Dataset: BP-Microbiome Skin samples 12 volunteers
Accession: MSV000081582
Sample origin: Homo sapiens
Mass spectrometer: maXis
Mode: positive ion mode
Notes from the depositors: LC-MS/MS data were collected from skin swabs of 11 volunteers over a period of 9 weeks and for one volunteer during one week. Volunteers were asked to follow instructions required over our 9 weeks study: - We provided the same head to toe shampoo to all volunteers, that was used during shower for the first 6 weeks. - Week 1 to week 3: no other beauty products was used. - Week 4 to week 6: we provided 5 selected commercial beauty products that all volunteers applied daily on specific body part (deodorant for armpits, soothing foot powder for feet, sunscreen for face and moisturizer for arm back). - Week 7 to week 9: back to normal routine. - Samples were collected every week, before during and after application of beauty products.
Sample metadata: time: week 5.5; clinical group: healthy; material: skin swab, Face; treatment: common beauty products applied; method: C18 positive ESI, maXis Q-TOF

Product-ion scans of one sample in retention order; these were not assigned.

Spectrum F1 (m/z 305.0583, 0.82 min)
172.003:77
176.000:71
185.993:70
198.116:73
199.175:100
218.069:81
231.023:64
260.061:57
263.010:80
282.864:61

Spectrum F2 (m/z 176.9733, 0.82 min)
97.967:38
106.991:38
135.943:29
141.094:48
153.954:28
158.000:29
159.097:17
159.837:13
159.967:100
176.971:34

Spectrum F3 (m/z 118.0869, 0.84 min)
82.019:22
95.030:28
118.088:100

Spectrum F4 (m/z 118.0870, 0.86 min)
116.966:31
118.086:100
118.114:5
118.158:20

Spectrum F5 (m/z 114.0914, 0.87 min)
82.537:31
114.093:100

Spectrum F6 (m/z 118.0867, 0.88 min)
87.984:26
118.087:100

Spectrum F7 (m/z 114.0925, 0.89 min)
113.022:41
114.091:100

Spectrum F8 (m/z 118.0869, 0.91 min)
98.965:5
118.087:100

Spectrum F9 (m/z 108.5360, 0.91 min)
97.519:99
97.936:69
98.011:100
98.513:90

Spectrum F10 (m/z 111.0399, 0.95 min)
87.004:61
94.045:62
97.028:46
99.011:100
109.038:72

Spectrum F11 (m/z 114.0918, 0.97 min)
114.064:23
114.093:100
114.509:4

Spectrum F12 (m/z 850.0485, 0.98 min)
245.935:27
250.049:28
403.990:24
483.920:25
502.800:27
526.470:25
675.969:28
807.994:100
833.722:30
850.044:50

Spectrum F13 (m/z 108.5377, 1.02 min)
87.005:53
89.505:52
98.513:100
100.221:25

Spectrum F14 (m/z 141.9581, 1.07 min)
105.932:23
111.038:100
125.091:37

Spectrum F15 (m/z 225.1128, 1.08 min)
142.956:64
159.970:87
160.973:87
184.994:78
188.124:100

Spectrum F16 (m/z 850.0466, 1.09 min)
228.118:42
433.233:37
461.921:48
476.241:35
675.974:45
676.990:33
695.164:36
807.990:100
810.001:56
814.921:39

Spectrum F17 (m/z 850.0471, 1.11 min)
228.125:42
228.910:36
352.995:41
375.163:35
403.954:42
410.984:39
530.981:35
807.996:100
810.003:38
850.056:57

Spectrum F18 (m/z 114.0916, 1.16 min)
81.317:35
114.092:100

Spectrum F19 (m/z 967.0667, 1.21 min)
357.171:47
504.990:33
544.070:35
599.859:41
696.968:34
785.951:31
918.721:32
922.004:100
922.083:36
924.010:33

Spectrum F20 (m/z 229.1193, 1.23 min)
86.098:47
93.068:33
95.085:33
105.037:37
109.098:45
118.086:47
135.119:50
138.090:37
189.028:42
229.123:100

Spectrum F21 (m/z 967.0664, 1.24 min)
501.944:25
537.971:25
552.846:26
677.963:21
761.791:20
825.213:20
861.034:24
922.007:100
923.012:25
943.970:19

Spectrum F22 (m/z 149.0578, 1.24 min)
112.046:35
116.968:21
126.975:37
131.976:39
133.984:19
149.060:100

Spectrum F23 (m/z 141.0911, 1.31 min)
99.084:38
116.966:21
118.967:30
141.094:100

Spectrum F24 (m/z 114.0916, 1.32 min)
96.080:19
114.090:100

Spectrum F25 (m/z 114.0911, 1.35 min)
94.000:9
114.093:100

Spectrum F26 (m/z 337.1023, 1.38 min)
103.075:92
151.091:82
156.139:100
190.071:67
211.095:79
260.850:58
267.113:61
294.904:82
300.229:67
304.200:60

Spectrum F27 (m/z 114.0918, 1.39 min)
104.920:12
114.091:100

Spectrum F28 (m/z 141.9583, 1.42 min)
97.066:80
111.048:56
124.093:100
125.098:98

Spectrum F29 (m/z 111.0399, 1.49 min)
87.001:100
87.125:48
99.009:82
99.986:28

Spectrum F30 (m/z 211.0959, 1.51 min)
82.028:45
99.041:38
133.086:41
149.062:100
162.018:35
179.980:38
193.189:29
195.119:40
